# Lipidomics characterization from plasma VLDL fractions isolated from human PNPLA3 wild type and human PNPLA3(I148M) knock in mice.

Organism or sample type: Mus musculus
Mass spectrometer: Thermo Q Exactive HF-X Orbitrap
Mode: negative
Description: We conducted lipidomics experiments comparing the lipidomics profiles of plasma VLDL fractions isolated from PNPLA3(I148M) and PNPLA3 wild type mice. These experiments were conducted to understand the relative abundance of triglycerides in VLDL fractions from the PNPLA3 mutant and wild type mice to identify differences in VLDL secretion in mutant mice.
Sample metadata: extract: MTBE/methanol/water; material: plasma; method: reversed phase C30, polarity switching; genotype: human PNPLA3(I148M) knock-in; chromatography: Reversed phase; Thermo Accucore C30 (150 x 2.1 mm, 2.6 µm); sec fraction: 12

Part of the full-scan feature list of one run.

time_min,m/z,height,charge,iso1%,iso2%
17.35,362.876,1.1e5,-,-,-
17.35,356.901,8.8e4,-,-,-
17.35,512.477,5.4e4,-,-,-
17.36,248.937,1.6e5,-,-,-
17.36,840.945,1.1e5,-,-,-
17.36,455.411,5.3e4,-,-,-
17.38,249.009,1.6e5,-,-,-
17.38,555.498,1.2e5,-,-,-
17.38,287.069,9.7e4,-,-,-
17.39,250.160,1.0e5,-,-,-
17.39,736.585,9.2e4,-,-,-
17.41,362.941,9.6e4,-,-,-
17.41,346.997,5.8e4,-,-,-
17.42,372.127,9.0e4,-,-,-
17.42,218.078,7.2e4,-,-,-
17.45,278.111,6.7e4,-,-,-
17.46,701.585,1.0e5,-,-,-
17.46,714.625,5.8e4,-,-,-
17.48,248.730,1.3e5,-,-,-
17.48,538.926,9.4e4,-,-,-
17.48,317.965,9.1e4,-,-,-
17.48,534.931,8.1e4,-,-,-
17.48,497.459,6.7e4,-,-,-
17.48,642.807,5.6e4,-,-,-
17.49,511.474,1.3e5,-,-,-
17.49,239.903,9.0e4,-,-,-
17.49,231.110,8.0e4,-,-,-
17.51,374.907,6.8e4,-,-,-
17.52,227.028,8.1e4,-,-,-
17.52,484.955,7.7e4,-,-,-
17.54,249.120,8.9e4,-,-,-
17.54,455.152,7.9e4,-,-,-
17.54,209.926,4.6e4,-,-,-
17.55,285.909,1.4e5,-,-,-
17.55,236.930,1.2e5,-,-,-
17.55,396.891,8.1e4,-,-,-
17.55,219.098,8.1e4,-,-,-
17.55,229.937,7.2e4,-,-,-
17.55,236.106,6.9e4,-,-,-
17.55,365.884,4.8e4,-,-,-
17.57,468.451,7.2e4,-,-,-
17.58,731.622,1.1e5,-,-,-
17.58,482.957,8.7e4,-,-,-
17.58,576.882,7.6e4,-,-,-
17.58,259.936,6.8e4,-,-,-
17.60,231.048,7.5e4,-,-,-
17.60,235.919,7.2e4,-,-,-
17.61,583.530,6.1e4,-,-,-
17.61,228.982,5.5e4,-,-,-
17.63,582.882,8.3e4,-,-,-
17.63,616.870,6.7e4,-,-,-
17.63,292.090,6.7e4,-,-,-
17.63,253.089,6.5e4,-,-,-
17.63,313.047,6.4e4,-,-,-
17.63,590.897,4.7e4,-,-,-
17.64,362.942,8.2e4,-,-,-
17.64,247.795,7.4e4,-,-,-
17.64,371.169,5.5e4,-,-,-
17.66,983.842,7.9e4,-,-,-
17.66,386.130,7.7e4,-,-,-
17.67,399.960,9.0e4,-,-,-
17.67,346.998,7.4e4,-,-,-
17.67,552.943,6.6e4,-,-,-
17.67,772.957,5.8e4,-,-,-
17.68,300.081,6.9e4,-,-,-
17.68,439.890,6.8e4,-,-,-
17.68,642.807,5.2e4,-,-,-
17.70,238.008,7.9e4,-,-,-
17.70,266.910,7.6e4,-,-,-
17.70,329.158,6.5e4,-,-,-
17.70,212.988,5.8e4,-,-,-
17.71,243.060,9.6e4,-,-,-
17.71,550.880,8.4e4,-,-,-
17.71,743.595,5.4e4,-,-,-
17.73,331.112,6.5e4,-,-,-
17.74,250.964,8.7e4,-,-,-
17.74,245.989,6.4e4,-,-,-
17.74,425.400,6.0e4,-,-,-
17.74,229.108,5.7e4,-,-,-
17.76,372.127,6.9e4,-,-,-
17.77,652.828,9.2e4,-,-,-
17.77,709.647,9.2e4,-,-,-
17.77,719.587,7.1e4,-,-,-
17.79,356.901,9.0e4,-,-,-
17.79,358.087,8.6e4,-,-,-
17.80,540.858,8.2e4,-,-,-
17.80,287.069,8.0e4,-,-,-
17.80,690.955,7.5e4,-,-,-
17.80,640.810,6.7e4,-,-,-
17.80,427.156,6.6e4,-,-,-
17.82,300.082,9.5e4,-,-,-
17.82,840.946,8.6e4,-,-,-
17.82,554.874,8.6e4,-,-,-
17.82,235.919,7.6e4,-,-,-
17.82,376.068,5.2e4,-,-,-
17.83,208.072,1.1e5,-,-,-
17.83,248.830,1.0e5,-,-,-
17.83,798.607,8.7e4,-,-,-
17.85,278.111,9.4e4,-,-,-
17.85,427.971,6.8e4,-,-,-
17.86,467.948,9.4e4,-,-,-
17.86,482.466,8.0e4,-,-,-
17.86,658.821,6.5e4,-,-,-
17.88,219.098,9.8e4,-,-,-
17.88,325.956,5.7e4,-,-,-
17.89,624.860,9.2e4,-,-,-
17.89,249.214,8.2e4,-,-,-
17.89,238.932,8.1e4,-,-,-
17.89,482.957,6.6e4,-,-,-
17.89,209.926,5.5e4,-,-,-
17.90,536.864,1.1e5,-,-,-
17.90,301.115,8.3e4,-,-,-
17.90,262.990,8.2e4,-,-,-
17.92,472.936,8.7e4,-,-,-
17.92,357.115,8.1e4,-,-,-
17.92,225.897,7.2e4,-,-,-
17.92,468.451,6.0e4,-,-,-
17.93,762.602,8.6e4,-,-,-
17.93,991.902,8.5e4,-,-,-
17.93,396.891,7.9e4,-,-,-
17.95,446.906,2.0e5,-,-,-
17.95,374.907,9.1e4,-,-,-
17.95,346.997,8.0e4,-,-,-
17.96,458.895,6.9e4,-,-,-
17.96,427.156,6.3e4,-,-,-
17.98,484.955,8.2e4,-,-,-
17.98,244.107,6.7e4,-,-,-
17.98,485.162,6.2e4,-,-,-
17.98,344.091,5.5e4,-,-,-
17.99,375.164,8.5e4,-,-,-
17.99,1029.872,8.2e4,-,-,-
17.99,259.936,7.0e4,-,-,-
18.01,713.621,1.1e5,-,-,-
18.01,315.082,8.8e4,-,-,-
18.01,709.647,8.0e4,-,-,-
18.01,239.903,6.2e4,-,-,-
18.01,642.807,5.5e4,-,-,-
18.02,224.920,1.3e5,-,-,-
18.02,496.482,7.0e4,-,-,-
18.02,500.438,6.6e4,-,-,-
18.02,793.630,6.4e4,-,-,-
18.04,840.946,9.8e4,-,-,-
18.04,568.893,9.5e4,-,-,-
18.04,466.944,6.2e4,-,-,-
18.08,814.601,1.2e5,-,-,-
18.08,230.097,9.8e4,-,-,-
18.08,540.858,8.7e4,-,-,-
18.08,304.914,7.6e4,-,-,-
18.08,372.127,6.1e4,-,-,-
18.08,313.046,5.9e4,-,-,-
18.10,249.117,9.2e4,-,-,-
18.10,292.090,9.1e4,-,-,-
18.10,208.072,7.6e4,-,-,-
18.11,439.889,7.2e4,-,-,-
18.12,414.125,7.7e4,-,-,-
18.14,249.023,1.4e5,-,-,-
18.15,550.945,6.9e4,-,-,-
18.15,482.957,6.5e4,-,-,-
18.15,468.451,6.4e4,-,-,-
18.17,248.949,2.0e5,-,-,-
18.17,300.082,9.8e4,-,-,-
18.17,762.602,7.6e4,-,-,-
18.17,421.942,6.6e4,-,-,-
18.18,262.989,8.3e4,-,-,-
18.20,652.829,9.2e4,-,-,-
18.20,235.919,8.1e4,-,-,-
18.20,358.087,7.5e4,-,-,-
18.23,278.111,9.7e4,-,-,-
18.23,536.929,9.2e4,-,-,-
18.23,427.156,7.7e4,-,-,-
18.23,244.107,7.2e4,-,-,-
18.23,396.891,7.1e4,-,-,-
18.23,203.060,5.8e4,-,-,-
18.23,212.988,5.1e4,-,-,-
18.24,224.917,1.5e5,-,-,-
18.24,301.526,7.4e4,-,-,-
18.24,772.958,6.8e4,-,-,-
18.26,241.095,6.4e4,-,-,-
18.27,248.729,1.3e5,-,-,-
18.27,550.880,9.7e4,-,-,-
18.27,250.160,9.3e4,-,-,-
18.27,565.557,6.3e4,-,-,-
18.30,582.882,9.3e4,-,-,-
18.30,266.910,8.0e4,-,-,-
18.32,232.932,9.3e4,-,-,-
18.32,510.498,7.9e4,-,-,-
18.33,224.915,1.4e5,-,-,-
18.33,511.474,1.1e5,-,-,-
18.33,304.914,1.0e5,-,-,-
18.33,538.927,8.9e4,-,-,-
18.33,713.621,8.7e4,-,-,-
18.33,482.467,7.3e4,-,-,-
18.33,239.903,6.9e4,-,-,-
18.33,610.842,6.3e4,-,-,-
18.34,325.184,1.0e5,-,-,-
18.34,399.960,9.0e4,-,-,-
18.34,228.905,7.8e4,-,-,-
18.36,719.586,7.8e4,-,-,-
18.37,798.607,1.3e5,-,-,-
18.37,538.529,5.9e4,-,-,-
18.39,640.810,4.6e4,-,-,-
18.40,203.021,9.8e4,-,-,-
18.40,840.945,9.6e4,-,-,-
18.40,212.987,4.9e4,-,-,-
18.43,278.111,8.7e4,-,-,-
18.43,273.120,8.6e4,-,-,-
18.45,554.874,1.1e5,-,-,-
18.45,524.513,8.7e4,-,-,-
18.45,543.027,5.5e4,-,-,-
18.46,991.902,1.2e5,-,-,-
18.48,1079.858,1.8e5,1,51,-
18.48,1001.843,1.1e5,-,-,-
18.48,285.909,9.8e4,-,-,-
18.48,249.120,8.4e4,-,-,-
18.48,582.881,8.0e4,-,-,-
18.48,245.989,7.0e4,-,-,-
18.48,541.483,6.0e4,-,-,-
18.49,224.919,1.4e5,-,-,-
18.49,427.156,8.6e4,-,-,-
18.49,231.048,7.9e4,-,-,-
18.51,262.990,7.6e4,-,-,-
18.51,337.906,5.8e4,-,-,-
18.51,315.142,5.7e4,-,-,-
18.52,579.573,7.5e4,-,-,-
18.52,400.109,6.4e4,-,-,-
18.52,236.106,5.6e4,-,-,-
18.53,690.955,9.0e4,-,-,-
18.53,315.082,8.6e4,-,-,-
18.53,496.482,7.7e4,-,-,-
18.53,358.087,7.7e4,-,-,-
18.53,565.556,7.0e4,-,-,-
18.53,425.400,6.2e4,-,-,-
18.53,719.587,5.9e4,-,-,-
18.53,241.095,5.3e4,-,-,-
18.55,208.072,7.5e4,-,-,-
18.55,304.914,7.4e4,-,-,-
18.55,313.046,7.2e4,-,-,-
18.56,536.864,9.2e4,-,-,-
18.56,455.411,7.0e4,-,-,-
18.58,611.561,1.1e5,-,-,-
18.58,652.829,9.1e4,-,-,-
18.58,624.860,7.9e4,-,-,-
18.58,288.936,6.7e4,-,-,-
18.59,428.102,7.8e4,-,-,-
18.59,736.585,6.3e4,-,-,-
18.61,357.116,9.4e4,-,-,-
18.61,249.117,9.3e4,-,-,-
18.61,262.124,6.8e4,-,-,-
18.61,640.810,5.7e4,-,-,-
18.62,772.958,6.8e4,-,-,-
18.64,266.910,8.7e4,-,-,-
18.64,762.602,7.8e4,-,-,-
18.64,411.385,6.1e4,-,-,-
18.65,247.984,8.7e4,-,-,-
18.65,793.629,7.5e4,-,-,-
18.65,244.107,6.9e4,-,-,-
18.65,331.113,6.2e4,-,-,-
18.67,348.870,1.8e5,-,-,-
18.67,249.214,1.1e5,-,-,-
18.67,701.585,1.1e5,-,-,-
18.67,313.046,9.7e4,-,-,-
18.67,656.823,9.0e4,-,-,-
18.67,264.934,8.3e4,-,-,-
18.67,472.936,6.5e4,-,-,-
18.68,262.990,9.1e4,-,-,-
18.68,538.529,4.9e4,-,-,-
18.70,484.955,7.7e4,-,-,-
18.70,249.220,6.7e4,-,-,-
18.71,248.730,1.4e5,-,-,-
18.71,358.086,8.6e4,-,-,-
18.71,329.158,8.0e4,-,-,-
18.72,539.505,1.5e5,-,-,-
18.72,346.997,8.7e4,-,-,-
18.72,656.887,7.5e4,-,-,-
18.72,301.527,6.6e4,-,-,-
18.74,731.623,8.1e4,-,-,-
18.75,428.101,7.6e4,-,-,-
18.75,920.951,6.7e4,-,-,-
18.77,355.087,1.1e5,-,-,-
18.77,550.945,6.0e4,-,-,-
18.78,756.946,1.0e5,-,-,-
18.78,235.919,7.8e4,-,-,-
18.78,582.908,7.3e4,-,-,-
18.78,245.989,6.7e4,-,-,-
18.80,224.916,1.5e5,-,-,-
18.80,372.127,9.0e4,-,-,-
18.80,639.593,6.6e4,-,-,-
18.80,772.959,6.4e4,-,-,-
18.81,227.028,1.0e5,-,-,-
18.81,736.586,5.8e4,-,-,-
18.83,371.902,1.1e5,-,-,-
18.83,552.943,6.8e4,-,-,-
18.84,357.115,1.1e5,-,-,-
18.84,317.966,9.9e4,-,-,-
18.84,304.914,5.3e4,-,-,-
18.84,237.931,5.1e4,-,-,-
18.86,399.960,7.1e4,-,-,-
18.86,500.907,4.7e4,-,-,-
18.87,595.569,9.4e4,-,-,-
18.87,208.073,7.7e4,-,-,-
18.87,229.108,5.7e4,-,-,-
18.89,719.587,7.1e4,-,-,-
18.89,300.976,6.4e4,-,-,-
18.89,385.939,5.9e4,-,-,-
18.90,238.932,1.1e5,-,-,-
18.90,763.605,6.8e4,-,-,-
18.90,279.121,6.3e4,-,-,-
18.92,798.607,8.7e4,-,-,-
18.93,425.400,9.2e4,-,-,-
18.93,439.889,7.1e4,-,-,-
18.93,485.420,6.0e4,-,-,-
18.93,238.008,5.9e4,-,-,-
18.95,294.954,1.5e5,-,-,-
18.95,510.497,1.2e5,-,-,-
18.95,701.585,1.1e5,-,-,-
18.95,244.107,7.0e4,-,-,-
18.95,241.095,6.9e4,-,-,-
18.96,346.997,7.9e4,-,-,-
18.96,247.795,7.6e4,-,-,-
18.97,840.945,8.1e4,-,-,-
18.97,590.899,5.4e4,-,-,-
18.99,212.911,2.0e5,-,-,-
18.99,536.929,1.1e5,-,-,-
18.99,285.909,7.9e4,-,-,-
18.99,538.529,7.1e4,-,-,-
18.99,323.036,6.7e4,-,-,-
19.00,484.955,8.6e4,-,-,-
19.00,639.593,6.8e4,-,-,-
19.02,248.827,1.2e5,-,-,-
19.02,232.932,9.5e4,-,-,-
19.02,652.828,6.8e4,-,-,-
19.03,348.870,1.8e5,-,-,-
19.03,294.179,7.1e4,-,-,-
19.03,390.871,5.0e4,-,-,-
19.05,207.931,1.1e5,-,-,-
19.05,262.989,8.0e4,-,-,-
19.05,736.585,7.3e4,-,-,-
19.08,656.823,1.1e5,-,-,-
19.08,483.443,9.8e4,-,-,-
19.09,414.125,1.0e5,-,-,-
19.09,690.955,9.6e4,-,-,-
19.09,399.960,9.0e4,-,-,-
19.09,314.109,8.7e4,-,-,-
19.09,772.957,8.1e4,-,-,-
19.09,552.943,6.7e4,-,-,-
19.11,482.957,8.6e4,-,-,-
19.11,358.087,7.8e4,-,-,-
19.11,236.106,6.7e4,-,-,-
19.11,535.935,5.7e4,-,-,-
19.11,624.860,5.7e4,-,-,-
19.12,595.568,9.1e4,-,-,-
19.12,315.142,7.1e4,-,-,-
19.14,224.912,1.4e5,-,-,-
19.14,273.121,1.0e5,-,-,-
19.14,374.907,6.8e4,-,-,-
19.15,313.047,7.9e4,-,-,-
19.15,471.943,6.6e4,-,-,-
19.16,756.945,1.1e5,-,-,-
19.16,743.595,8.3e4,-,-,-
19.16,245.989,8.1e4,-,-,-
19.16,568.540,7.8e4,-,-,-
19.16,439.889,6.6e4,-,-,-
19.18,524.513,1.0e5,-,-,-
19.18,386.130,9.6e4,-,-,-
19.18,568.893,8.0e4,-,-,-
19.18,239.903,6.5e4,-,-,-
19.19,538.926,1.0e5,-,-,-
19.19,225.897,8.3e4,-,-,-
19.21,249.120,8.2e4,-,-,-
19.21,294.179,6.2e4,-,-,-
19.22,249.118,9.4e4,-,-,-
19.22,467.948,6.7e4,-,-,-
19.22,553.522,6.3e4,-,-,-
19.24,731.622,8.4e4,-,-,-
19.24,393.943,5.6e4,-,-,-
19.25,315.082,9.3e4,-,-,-
19.25,238.008,7.7e4,-,-,-
19.25,472.913,4.4e4,-,-,-
19.27,362.876,1.3e5,-,-,-
19.27,514.894,1.2e5,-,-,-
19.27,301.526,7.6e4,-,-,-
19.27,719.588,7.0e4,-,-,-
19.27,496.482,6.5e4,-,-,-
19.27,472.936,6.0e4,-,-,-
19.31,798.606,8.3e4,-,-,-
19.31,442.895,8.2e4,-,-,-
19.31,304.127,8.2e4,-,-,-
19.31,229.107,4.4e4,-,-,-
19.33,224.911,1.4e5,-,-,-
19.33,264.934,9.0e4,-,-,-
19.34,232.932,1.0e5,-,-,-
19.34,372.127,9.2e4,-,-,-
19.34,396.891,7.0e4,-,-,-
19.37,278.111,9.3e4,-,-,-
19.37,231.048,8.3e4,-,-,-
19.37,294.179,7.0e4,-,-,-
19.37,652.829,5.7e4,-,-,-
19.38,593.588,9.8e4,-,-,-
19.38,500.906,7.4e4,-,-,-
19.38,249.214,7.3e4,-,-,-
